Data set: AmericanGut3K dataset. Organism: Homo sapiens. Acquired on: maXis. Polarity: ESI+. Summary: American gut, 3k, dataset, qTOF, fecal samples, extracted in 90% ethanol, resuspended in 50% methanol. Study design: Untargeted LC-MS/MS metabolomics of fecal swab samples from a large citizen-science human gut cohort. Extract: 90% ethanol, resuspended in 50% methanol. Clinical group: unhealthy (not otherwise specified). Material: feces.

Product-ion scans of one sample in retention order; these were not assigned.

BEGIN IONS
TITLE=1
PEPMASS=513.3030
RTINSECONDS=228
80.0542 8
87.0424 11
89.0589 100
90.0605 6
102.0664 16
124.0806 24
133.0850 83
134.0860 9
144.0774 36
146.0926 25
155.0977 23
166.0900 41
168.1044 7
175.0906 9
177.1111 70
188.1037 19
199.1256 25
210.1151 15
221.1388 25
225.0872 6
232.1300 13
243.1539 8
265.1637 9
292.1399 6
309.1897 7
353.2120 7
437.2274 11
511.2756 13
END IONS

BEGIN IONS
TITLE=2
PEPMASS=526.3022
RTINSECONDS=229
80.0533 20
89.0580 100
102.0668 22
124.0820 14
125.0831 9
133.0847 89
144.0744 27
146.0941 16
155.0701 12
166.0889 40
177.1121 32
183.0695 9
188.0975 16
199.0941 13
200.1285 9
210.1135 23
221.1378 17
232.1339 14
235.7915 33
246.1527 11
254.1440 13
265.1600 17
353.2105 10
375.1931 15
437.2371 13
511.2724 16
520.6270 11
523.2858 13
END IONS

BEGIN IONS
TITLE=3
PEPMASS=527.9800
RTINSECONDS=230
80.0532 10
87.0438 20
89.0579 85
102.0671 28
103.0428 7
113.0573 7
117.0902 10
124.0799 22
131.0698 11
133.0853 100
144.0766 38
146.0930 7
155.0982 33
166.0896 33
177.1119 65
178.1141 12
188.1009 11
190.1197 12
199.1229 23
210.1139 19
221.1376 27
232.1298 12
243.1518 10
254.1470 12
265.1670 19
327.2019 12
525.9515 13
526.2994 11
END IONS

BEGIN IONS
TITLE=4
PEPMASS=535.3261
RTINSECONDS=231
80.0539 16
87.0426 11
89.0584 84
90.0618 3
102.0658 28
117.0906 5
124.0803 29
133.0848 100
134.0879 6
146.0935 14
151.0653 4
155.0989 51
166.0873 7
168.1080 4
175.0927 3
177.1113 67
188.1047 9
190.1178 4
195.0891 3
199.1264 18
210.1169 8
221.1360 21
232.1301 3
243.1524 10
265.1621 13
309.1898 6
415.2559 3
533.2769 5
END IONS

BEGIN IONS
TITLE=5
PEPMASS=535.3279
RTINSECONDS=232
80.0526 24
87.0427 25
89.0583 100
102.0680 29
103.0387 13
111.0695 6
117.0886 5
124.0810 32
131.0706 5
133.0845 100
134.0866 6
144.0767 7
146.0932 29
155.0976 41
166.0877 14
168.1072 12
177.1124 71
178.1150 8
188.1020 6
199.0998 5
199.1240 30
210.1164 9
221.1385 32
232.1298 12
239.1487 5
243.1539 8
265.1611 9
533.2930 9
END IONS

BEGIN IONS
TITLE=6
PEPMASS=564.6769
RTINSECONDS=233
80.0549 18
87.0425 21
89.0584 91
102.0675 41
103.0362 6
117.0914 6
124.0798 31
131.0684 9
133.0838 100
134.0886 6
146.0928 26
155.0973 27
166.0916 8
168.1067 16
177.1106 62
178.1116 5
199.1227 25
210.1178 8
219.1180 5
221.1379 40
232.1288 11
243.1561 7
254.1395 5
265.1642 9
266.1676 6
283.1740 5
287.1776 5
561.9706 7
END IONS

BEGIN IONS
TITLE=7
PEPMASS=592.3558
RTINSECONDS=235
80.0529 18
89.0583 100
102.0670 8
117.0893 8
124.0838 8
131.0680 5
133.0841 71
141.0921 5
144.0770 14
146.0921 20
155.0967 17
157.1329 6
166.0884 23
168.1104 6
173.0780 7
177.1107 53
178.1156 10
188.1038 14
195.0900 7
199.1249 23
221.1388 31
243.1497 14
254.1416 8
265.1672 10
276.1515 5
279.8252 8
299.1783 6
397.2377 5
END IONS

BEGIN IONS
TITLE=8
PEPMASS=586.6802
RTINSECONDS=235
80.0545 10
87.0420 29
89.0584 100
102.0663 31
103.0399 8
124.0771 14
133.0844 96
134.0883 10
144.0773 46
166.0898 24
168.1037 10
177.1107 73
188.1050 36
199.1269 27
208.1274 11
210.1159 12
221.1400 32
232.1280 11
243.1559 10
254.1332 9
265.1619 16
280.1607 19
282.1828 8
349.1805 11
353.2165 9
569.3057 9
584.6607 10
584.9923 19
END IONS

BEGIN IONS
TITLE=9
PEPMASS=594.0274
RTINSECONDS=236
80.0535 11
87.0416 7
89.0590 87
102.0662 24
103.0371 6
117.0893 14
124.0797 36
131.0700 5
133.0849 100
134.0880 15
146.0935 22
155.0995 30
166.0899 6
168.1084 12
175.0951 10
177.1111 77
188.1020 9
199.1278 32
210.1132 8
221.1390 33
232.1233 7
243.1484 10
254.1391 8
265.1663 17
287.1740 6
353.2141 6
470.2672 6
592.3404 10
END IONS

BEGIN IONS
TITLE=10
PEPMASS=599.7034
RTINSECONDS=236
87.0413 20
89.0582 100
102.0669 21
124.0792 16
131.0688 18
133.0844 86
134.0873 12
144.0768 10
146.0927 11
155.0691 13
155.0984 18
157.0867 11
166.0880 27
173.0794 9
177.1114 64
188.1041 18
199.1205 19
210.1150 15
221.1393 25
232.1324 15
243.1496 10
254.1502 16
265.1644 16
276.1625 8
309.1956 10
357.1673 8
596.3547 10
597.3292 12
END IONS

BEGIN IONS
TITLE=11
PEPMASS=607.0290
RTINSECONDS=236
80.0543 25
89.0582 90
90.0631 14
102.0647 12
124.0806 31
131.0693 17
133.0849 92
144.0765 40
146.0935 20
155.0684 13
155.0992 20
168.1046 34
175.0967 21
177.1124 100
187.1052 9
188.1150 10
199.1240 10
210.1193 15
212.1319 11
221.1306 35
232.1346 22
243.1522 30
265.1637 14
309.1916 11
320.1772 12
437.2265 9
591.9693 11
604.0025 12
END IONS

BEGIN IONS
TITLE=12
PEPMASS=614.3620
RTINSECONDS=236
89.0580 100
102.0670 16
117.0893 9
124.0770 12
133.0853 96
144.0780 26
155.0935 15
161.1142 17
166.0891 14
168.1070 21
177.1129 44
179.1489 8
188.0989 11
199.1226 17
210.1150 8
221.1360 19
232.1279 10
254.1487 12
265.1633 9
276.1574 9
287.1469 14
309.1970 19
353.2096 11
607.3738 10
609.0221 9
611.3213 13
611.3585 34
612.3768 14
END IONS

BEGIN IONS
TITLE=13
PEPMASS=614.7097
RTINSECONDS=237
80.0524 12
87.0399 15
89.0579 100
103.0382 14
124.0799 53
131.0692 16
133.0854 84
146.0926 22
155.0663 11
166.0917 11
168.1066 14
173.0786 13
175.0974 13
177.1119 73
188.1034 22
199.1283 16
210.1140 21
221.1355 19
232.1299 18
243.1504 29
254.1441 11
265.1619 11
270.8405 11
276.1588 11
300.1865 12
611.2753 11
611.3679 24
612.3679 11
END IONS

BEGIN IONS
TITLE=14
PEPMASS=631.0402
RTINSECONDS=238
89.0584 74
102.0680 28
124.0807 18
133.0839 100
134.0899 22
144.0761 20
146.0925 25
166.0889 19
175.0927 18
177.1085 64
188.1044 26
195.0902 11
199.1204 17
221.1366 43
232.1308 11
243.1497 27
265.1646 33
275.1378 10
287.1774 12
291.1757 21
292.1716 17
398.2527 11
551.3230 10
617.2468 11
623.3632 10
628.6821 14
629.0123 14
629.3608 21
END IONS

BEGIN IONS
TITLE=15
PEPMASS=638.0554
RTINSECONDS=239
80.0531 27
87.0416 18
89.0584 100
102.0667 28
103.0404 12
124.0800 35
131.0694 20
133.0847 79
134.0858 17
137.0530 8
137.1268 9
146.0929 24
155.1003 38
166.0896 10
168.1063 27
177.1104 62
190.1224 21
199.1251 58
201.1150 10
221.1382 39
232.1325 32
234.1499 9
243.1527 27
254.1432 10
265.1646 31
322.2082 9
353.2226 12
397.2378 10
END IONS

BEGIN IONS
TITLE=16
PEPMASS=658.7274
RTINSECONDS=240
80.0534 18
89.0582 89
102.0663 17
117.0909 17
124.0821 15
133.0850 100
144.0786 27
155.0960 15
173.0958 15
177.1115 47
178.1138 23
188.1039 57
199.1278 18
210.1112 20
221.1386 36
232.1334 23
243.1394 18
254.1443 19
256.1695 15
265.1671 25
301.8473 17
302.1723 16
321.1886 15
332.1889 15
419.0842 15
452.2192 15
585.6569 17
657.0715 22
END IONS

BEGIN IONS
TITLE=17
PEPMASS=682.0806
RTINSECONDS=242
80.0528 9
89.0586 47
98.0305 8
111.0738 7
117.0926 14
133.0856 100
134.0879 9
155.0686 8
155.0966 13
161.1232 8
168.1097 10
175.0987 8
177.1114 78
188.1033 9
190.1246 11
199.1268 16
212.1344 8
221.1372 31
243.1518 18
265.1593 7
301.8506 9
309.1670 9
309.1938 9
353.2183 7
499.2406 10
565.2963 10
678.3630 10
680.0388 11
END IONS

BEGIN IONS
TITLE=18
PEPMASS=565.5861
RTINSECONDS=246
87.0371 24
89.0594 76
102.0667 39
124.0831 24
133.0849 100
137.0630 20
137.0937 12
144.0771 18
146.0394 13
146.0919 20
166.0872 12
168.1067 11
177.1113 86
189.1024 12
195.0927 11
199.1336 11
210.1153 16
212.1309 21
221.1398 32
223.1360 14
228.7989 12
254.1416 22
265.1628 12
295.1427 10
298.1716 11
426.2873 10
513.9585 11
563.2496 12
END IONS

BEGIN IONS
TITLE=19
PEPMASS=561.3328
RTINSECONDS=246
80.0541 40
87.0427 13
89.0584 100
102.0677 18
124.0799 10
133.0848 78
155.0959 29
157.0839 14
157.1227 10
168.1066 10
173.0848 17
175.0959 12
177.1112 64
185.0846 11
199.1250 21
213.7889 10
221.1398 19
230.1554 9
236.1182 10
251.0823 9
254.1436 15
265.1654 23
276.1603 12
459.1646 9
525.2517 9
558.7856 16
559.3084 12
561.3341 16
END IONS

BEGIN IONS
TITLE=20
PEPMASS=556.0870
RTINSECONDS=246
80.0530 11
89.0579 71
102.0670 42
103.0415 14
117.9833 11
120.0788 13
124.0806 40
133.0847 100
135.1120 12
143.1119 13
155.0997 54
168.1062 17
177.1122 70
188.1091 13
199.1254 21
207.7842 11
221.1349 21
263.1606 12
269.1439 10
290.1751 11
308.1836 12
323.2079 11
324.1078 11
391.7476 14
408.1422 11
481.2673 12
501.2502 13
551.6532 18
END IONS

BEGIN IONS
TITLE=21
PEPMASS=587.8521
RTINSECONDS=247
80.0534 38
87.0409 19
89.0585 63
102.0666 36
113.0589 8
124.0800 29
133.0839 100
134.0865 11
146.0902 20
155.0989 29
156.0776 8
166.0919 7
168.1097 19
177.1112 57
182.0709 7
188.1019 15
199.1265 31
221.1371 21
243.1487 26
265.1541 7
283.0797 7
283.1790 8
294.8263 10
313.9373 7
456.2298 7
570.6892 8
572.3914 7
582.6038 7
END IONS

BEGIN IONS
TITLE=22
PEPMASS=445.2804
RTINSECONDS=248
126.0907 7
157.0063 6
183.1183 5
188.1075 7
190.0475 8
207.0626 5
208.8781 5
273.0275 7
285.2135 7
289.0857 7
303.1979 8
321.2308 6
358.2103 5
365.1205 6
383.1239 5
397.1565 7
401.1357 7
409.2822 8
411.0827 5
412.1397 5
419.2017 7
424.0866 7
425.2394 7
428.1100 5
431.0165 5
443.2376 6
443.3421 7
445.2771 100
END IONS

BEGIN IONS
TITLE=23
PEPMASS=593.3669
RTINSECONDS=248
87.0431 28
89.0579 41
102.0676 11
117.0899 15
124.0790 31
133.0835 100
134.0946 13
146.0935 41
155.0996 42
177.1150 38
190.1232 12
191.0925 11
199.1301 20
217.1039 19
219.1248 12
221.1353 14
232.1382 15
233.7809 14
242.1456 12
243.1535 24
276.1599 16
345.1844 15
384.1251 10
470.2623 28
481.2482 13
536.3293 10
564.7361 11
591.3318 46
END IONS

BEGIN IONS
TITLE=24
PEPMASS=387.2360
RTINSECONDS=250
115.0506 6
120.0777 7
135.1205 8
137.0565 5
145.0965 6
156.1248 6
165.0841 7
180.0821 7
217.0987 6
222.9821 5
229.1536 5
238.0424 6
254.2086 4
267.1350 5
269.0986 5
287.1068 5
302.1585 9
305.1215 5
305.2496 5
321.1925 6
335.2289 7
367.1909 5
369.2383 7
371.2660 6
372.2355 7
385.1869 14
385.2922 8
387.2339 100
END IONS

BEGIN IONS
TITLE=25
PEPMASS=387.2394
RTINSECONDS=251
83.0830 62
84.0799 49
135.0672 51
139.0716 64
153.0088 62
157.1073 43
171.0114 43
186.1053 68
186.9435 62
196.1640 45
217.1003 47
224.1491 57
226.1477 55
237.0717 40
241.1418 45
254.2118 100
269.0984 83
279.2027 45
293.2418 49
302.1066 43
316.2005 42
340.1162 42
341.6519 64
359.2084 42
369.2498 57
370.0978 57
385.1326 42
385.1788 55
END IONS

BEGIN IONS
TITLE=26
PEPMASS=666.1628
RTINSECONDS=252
77.0362 11
80.0549 16
87.0426 28
89.0589 100
90.0641 15
102.0672 18
131.0678 21
133.0850 32
135.0976 15
155.0612 12
157.0588 12
159.0904 11
168.1043 22
177.1076 28
191.0910 11
199.0921 17
200.8083 20
201.0651 14
221.1353 42
241.8118 12
275.1744 11
317.7118 19
330.1951 13
350.2126 13
353.2263 12
364.1745 12
565.1685 13
664.3972 24
END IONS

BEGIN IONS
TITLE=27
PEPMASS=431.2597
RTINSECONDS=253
84.0802 6
89.0597 7
129.0981 7
141.0783 8
143.0166 6
147.0755 6
172.1223 6
181.1053 6
184.0720 7
206.0038 6
222.0150 6
229.0942 7
239.1376 7
246.0756 6
255.0952 6
273.1685 8
297.1710 6
338.2531 7
363.7170 7
368.2266 6
374.2079 6
383.7747 11
384.2382 8
396.2442 8
415.2469 6
420.2595 7
428.3220 10
431.2590 100
END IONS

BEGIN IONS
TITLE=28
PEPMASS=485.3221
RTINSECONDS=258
82.0740 8
89.0588 16
133.0940 11
155.1022 9
169.1220 10
177.1295 10
183.0743 8
195.1193 12
209.1227 9
244.1829 9
250.1857 9
277.2245 11
291.1931 13
293.1239 9
298.3112 13
327.9120 10
336.4046 9
340.1966 9
343.2225 9
365.1798 9
421.3304 18
439.3193 17
449.3106 11
460.0497 9
467.3168 17
483.1592 9
483.2364 8
485.3234 100
END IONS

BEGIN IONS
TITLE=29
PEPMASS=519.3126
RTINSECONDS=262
103.0367 9
139.1032 9
143.0841 8
144.0770 7
153.1244 7
155.0675 9
160.1129 7
167.1428 8
175.1422 8
187.1544 10
188.1068 12
217.7632 14
218.0812 11
245.1640 7
329.1083 7
332.2244 8
336.1387 12
347.2328 7
353.2282 11
363.2266 9
366.1211 10
419.1331 7
445.8504 9
461.3142 10
472.1943 9
477.9620 9
517.2939 30
519.3091 100
END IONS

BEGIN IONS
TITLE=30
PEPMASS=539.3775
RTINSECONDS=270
117.0953 21
124.0838 20
133.0855 44
140.0841 18
155.1465 36
166.0873 18
171.1216 18
173.0937 19
188.8058 19
199.1222 42
206.0849 20
221.1405 23
231.1641 19
303.1949 17
376.2128 17
419.3036 16
421.3119 31
425.3071 17
439.3088 25
467.3204 89
468.3213 52
483.2745 22
485.2819 21
485.3237 73
486.2849 18
486.3428 22
503.3426 100
525.3215 17
END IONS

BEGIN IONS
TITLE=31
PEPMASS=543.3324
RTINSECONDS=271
89.0604 11
95.0831 7
111.1133 8
124.0804 15
133.0842 30
137.0224 7
155.0954 12
166.1020 10
175.0979 12
177.1097 16
183.1383 8
188.1077 10
200.1761 7
212.1357 8
219.1319 7
222.1333 8
251.1228 7
255.1793 8
265.1675 16
314.2268 7
319.1780 8
353.2189 9
429.2102 6
450.2821 8
540.2780 8
541.2315 14
541.2979 9
543.3309 100
END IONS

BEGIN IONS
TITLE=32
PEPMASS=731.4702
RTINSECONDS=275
90.0607 11
99.0424 11
102.0679 10
103.0398 10
147.0648 9
156.0861 10
166.0768 13
175.0000 10
184.1072 10
189.1581 11
193.1214 10
231.1350 13
251.0654 10
251.0833 10
279.1720 11
325.0553 11
325.1699 11
351.2017 14
359.2236 27
363.1476 9
375.2209 10
377.2296 100
378.2273 19
379.2293 14
380.2419 9
517.2319 10
692.3871 15
728.3467 12
END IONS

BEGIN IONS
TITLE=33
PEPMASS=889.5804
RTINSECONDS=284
145.0981 6
167.1067 7
179.1075 13
185.0889 8
187.1052 10
197.1355 6
211.1430 9
227.1409 13
251.1809 8
257.1519 26
258.1524 11
271.1719 11
271.2059 7
277.2005 10
283.2057 12
311.2077 10
373.2619 8
381.2820 10
391.2632 42
392.2634 9
409.2737 86
410.2761 30
411.2784 7
427.2820 66
428.2759 12
445.2979 100
446.2978 23
467.2664 7
END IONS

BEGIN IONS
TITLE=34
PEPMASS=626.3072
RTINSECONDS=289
166.0820 5
211.1212 5
271.1391 7
272.1522 4
285.1542 5
291.0862 7
294.0871 4
331.9467 5
345.1814 26
346.1833 5
363.1012 4
407.0954 10
409.0902 8
413.9746 5
414.9735 6
427.1031 4
470.2639 27
471.2654 10
532.1802 15
534.1738 9
536.1729 6
541.0130 6
559.0172 5
595.3505 38
596.3491 11
622.0337 6
623.0313 100
624.0389 31
END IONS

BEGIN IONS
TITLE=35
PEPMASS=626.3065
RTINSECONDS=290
89.0567 8
166.0818 6
246.9228 7
271.1442 6
274.9325 8
345.1794 49
346.1786 10
365.0948 8
367.1024 5
407.0916 22
409.0883 5
410.0956 8
414.9766 7
470.2648 58
471.2701 17
472.2692 6
477.9917 8
532.1786 23
534.1773 10
535.1827 12
536.1812 9
541.0028 11
595.3464 86
596.3539 39
622.0237 9
623.0307 100
624.0299 29
626.3080 8
END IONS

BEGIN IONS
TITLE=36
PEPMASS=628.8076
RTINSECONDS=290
166.0832 12
180.1014 8
211.1220 16
225.1372 8
271.1433 10
272.1459 9
285.1609 13
299.1757 8
303.1749 13
345.1801 97
346.1824 31
363.1046 18
367.0965 8
407.0928 27
408.1011 9
409.0935 21
411.0917 14
425.1050 12
470.2629 75
471.2648 25
532.1807 28
533.1891 12
534.1821 23
535.1758 8
536.1800 14
595.3476 100
596.3488 50
626.8101 12
END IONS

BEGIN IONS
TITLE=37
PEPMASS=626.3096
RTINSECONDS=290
166.0836 5
212.9126 4
229.9197 6
271.1446 5
272.1552 5
283.1478 4
285.1628 5
289.9434 7
291.0851 4
345.1808 37
346.1857 9
407.0913 17
408.0968 5
470.2617 21
471.2722 12
477.9901 5
532.1722 21
534.1780 6
535.1758 7
540.0015 5
541.0083 10
559.0063 5
595.3505 27
596.3518 21
622.0258 6
623.0312 100
624.0345 32
626.3169 6
END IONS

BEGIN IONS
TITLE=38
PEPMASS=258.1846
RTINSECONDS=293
79.0524 4
159.0653 19
168.8888 3
172.0740 8
173.0815 5
194.1118 3
194.1565 5
202.8722 4
225.0436 4
229.2711 2
240.2627 5
258.1877 100
END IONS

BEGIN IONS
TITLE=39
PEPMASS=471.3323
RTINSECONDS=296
119.0881 2
133.0796 4
163.1142 2
169.1001 3
171.1376 100
172.1403 11
191.1218 2
233.1468 3
326.0172 3
349.1565 4
423.3349 3
424.3229 2
451.3180 2
453.3045 17
454.3178 3
469.2068 8
469.2931 4
469.7720 2
END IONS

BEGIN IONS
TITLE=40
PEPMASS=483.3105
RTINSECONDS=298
119.0813 11
121.1027 12
161.1360 14
170.1181 12
171.1401 10
173.1297 29
175.1118 11
185.1345 13
188.1019 9
233.1520 9
251.0854 10
267.1758 14
275.1679 9
301.1443 12
308.7169 11
361.1630 9
394.1115 9
419.1156 9
423.2872 10
447.3067 11
465.2956 21
466.3043 19
467.3118 15
468.3079 12
481.2006 30
481.2407 12
481.3203 13
483.3133 100
END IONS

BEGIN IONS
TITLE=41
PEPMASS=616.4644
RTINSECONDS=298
133.0856 35
167.0207 26
171.1409 27
183.9534 30
227.9294 51
228.9130 35
233.1797 26
243.9379 30
245.9392 53
246.9121 26
247.1563 62
247.9394 36
250.9147 31
267.9377 36
269.9355 61
274.9386 40
291.9368 38
331.9504 100
333.6602 28
336.9495 30
393.9688 48
425.3199 30
475.9903 69
477.9847 49
540.0065 75
556.1719 36
599.4193 26
616.4680 96
END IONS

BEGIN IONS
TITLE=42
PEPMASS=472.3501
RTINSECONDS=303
122.1030 12
135.1161 15
143.0342 14
143.1059 17
147.1182 17
149.1289 16
177.0958 19
182.0936 13
205.1232 18
225.0093 23
247.1695 14
251.2090 13
253.2215 14
267.1800 22
273.1866 19
275.1969 21
287.1902 17
287.2182 12
315.2324 13
327.2444 12
331.0603 13
397.2762 23
401.2714 16
429.1965 14
430.1391 13
435.3212 39
453.3480 16
472.3512 100
END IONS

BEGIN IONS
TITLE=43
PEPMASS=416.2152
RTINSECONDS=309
107.0851 2
119.0849 100
120.0885 10
129.0524 4
133.0636 3
135.0787 13
136.0831 3
END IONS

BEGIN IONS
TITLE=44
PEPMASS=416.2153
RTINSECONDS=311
119.0846 100
120.0879 10
129.0523 2
135.0796 16
416.2137 3
END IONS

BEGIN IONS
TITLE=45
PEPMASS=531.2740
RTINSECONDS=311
83.0475 4
91.0565 4
95.0845 4
117.0700 3
118.0846 25
119.0842 100
120.0890 9
129.0529 3
130.0588 2
133.0631 21
135.0778 3
144.1034 3
157.1009 3
173.1318 2
177.0932 3
183.1135 2
263.1299 11
264.1361 3
279.1163 2
397.2009 7
411.1721 3
528.3395 3
529.2791 3
529.3549 2
531.2731 16
END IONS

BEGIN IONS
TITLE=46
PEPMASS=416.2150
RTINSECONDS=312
107.0846 3
119.0846 100
120.0877 12
129.0538 3
135.0794 15
281.1387 2
416.2140 4
END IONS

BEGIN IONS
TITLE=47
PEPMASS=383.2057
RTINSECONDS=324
85.0619 33
98.9840 6
109.0629 5
111.1181 8
141.0656 8
149.0945 10
155.0620 7
155.1163 11
163.1449 9
174.1569 7
178.1494 5
187.1357 8
197.0611 7
203.1134 8
205.1511 7
268.1211 9
275.1148 6
312.2069 6
323.1877 24
340.1423 9
381.2056 24
381.3586 6
383.2000 100
END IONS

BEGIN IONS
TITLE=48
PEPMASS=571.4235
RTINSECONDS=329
99.0473 11
103.0368 11
110.0726 14
121.0975 15
145.0999 23
149.1372 12
161.1298 20
167.1078 11
175.0940 12
273.1859 31
275.1966 10
313.2662 13
365.9728 14
449.2405 13
453.3716 11
454.3853 11
463.3630 19
471.3820 27
481.3694 31
481.9014 13
489.3794 13
499.3795 100
500.3888 37
517.3875 69
518.3945 23
536.4023 12
569.2913 55
569.3359 36
END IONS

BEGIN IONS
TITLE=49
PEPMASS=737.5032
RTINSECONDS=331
86.0977 4
89.0594 2
115.0521 4
117.0630 3
133.0803 7
146.1049 3
155.0659 3
159.1094 3
183.1203 4
187.0841 2
195.1158 3
205.1534 3
221.1347 5
233.1705 3
279.1714 2
299.1748 4
306.8724 2
319.1925 3
320.1787 3
394.1423 2
576.3036 3
619.2468 3
619.3582 3
621.2975 3
733.4817 4
734.9278 3
735.4799 4
737.5012 100
END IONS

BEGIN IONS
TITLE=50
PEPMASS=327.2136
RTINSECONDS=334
91.0523 10
95.0835 5
161.0429 5
163.1065 4
178.0969 5
185.0254 6
187.1311 4
191.1799 4
192.1015 6
207.1688 12
209.1193 11
217.0551 7
237.1107 15
238.1060 7
241.0105 4
246.2259 8
251.1217 6
264.9735 6
267.0422 7
281.0404 5
283.2735 5
287.1306 4
309.1991 6
319.2453 8
325.1881 10
325.2042 11
325.2627 8
327.2110 100
END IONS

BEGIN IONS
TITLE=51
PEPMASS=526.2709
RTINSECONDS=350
95.0861 7
119.0873 8
123.1176 7
124.0827 4
133.0903 10
147.1143 19
148.1210 9
149.1289 5
161.1279 10
166.0897 4
203.1781 17
204.1771 7
253.1721 4
263.1973 9
283.2048 7
285.1799 7
345.2000 35
346.2103 9
353.3074 5
405.2220 48
406.2261 10
411.1610 6
465.2007 5
465.2455 66
466.2496 12
523.2875 26
524.2944 16
526.2728 100
END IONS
